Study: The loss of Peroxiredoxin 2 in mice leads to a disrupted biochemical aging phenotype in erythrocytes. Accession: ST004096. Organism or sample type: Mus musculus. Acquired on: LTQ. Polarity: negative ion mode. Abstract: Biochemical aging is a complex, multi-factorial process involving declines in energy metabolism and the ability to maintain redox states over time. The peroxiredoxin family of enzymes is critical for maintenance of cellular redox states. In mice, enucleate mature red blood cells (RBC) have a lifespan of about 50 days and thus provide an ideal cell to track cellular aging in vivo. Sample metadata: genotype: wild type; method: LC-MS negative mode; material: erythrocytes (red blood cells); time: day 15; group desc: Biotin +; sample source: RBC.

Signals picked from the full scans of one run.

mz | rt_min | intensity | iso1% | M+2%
359.3 | 5.54 | 2.6e4 | 37 | -
620.6 | 5.54 | 2.5e4 | - | -
717.5 | 5.54 | 2.5e4 | - | -
459.5 | 5.54 | 1.4e4 | - | -
341.3 | 5.54 | 1.4e4 | - | -
299.4 | 5.54 | 2.2e4 | - | -
302.6 | 5.55 | 4.9e5 | 21 | 4
301.6 | 5.55 | 1.4e5 | - | -
808.4 | 5.55 | 1.1e5 | - | -
347.4 | 5.55 | 2.3e4 | - | -
300.5 | 5.55 | 2.3e4 | - | -
248.2 | 5.55 | 2.5e5 | 21 | 3
106.8 | 5.55 | 9.5e4 | - | -
328.9 | 5.55 | 1.5e4 | - | -
861.1 | 5.56 | 1.7e4 | - | -
392.5 | 5.56 | 1.4e4 | - | -
870.2 | 5.57 | 2.8e4 | - | -
447.5 | 5.57 | 2.1e4 | - | -
307.4 | 5.57 | 1.8e4 | - | -
205.2 | 5.57 | 5.6e5 | 17 | 3
339.3 | 5.57 | 3.8e4 | 22 | -
524.2 | 5.57 | 3.5e4 | 44 | -
208.2 | 5.57 | 1.4e4 | - | -
406.4 | 5.58 | 2.4e4 | - | -
295.3 | 5.58 | 1.7e4 | - | -
560.6 | 5.58 | 1.4e4 | - | -
345.3 | 5.59 | 2.2e5 | 31 | -
500.3 | 5.59 | 8.1e4 | 30 | -
314.5 | 5.59 | 2.9e4 | - | -
621.6 | 5.59 | 1.5e4 | 59 | -
441.5 | 5.59 | 1.6e4 | - | -
476.4 | 5.60 | 1.9e4 | - | -
382.2 | 5.60 | 1.6e4 | - | -
394.4 | 5.61 | 1.4e4 | - | -
856.0 | 5.61 | 7.7e4 | - | -
882.1 | 5.61 | 2.8e4 | - | -
650.5 | 5.61 | 2.2e4 | - | -
442.5 | 5.61 | 1.9e4 | - | -
663.4 | 5.61 | 1.9e4 | - | -
791.5 | 5.61 | 1.5e4 | - | -
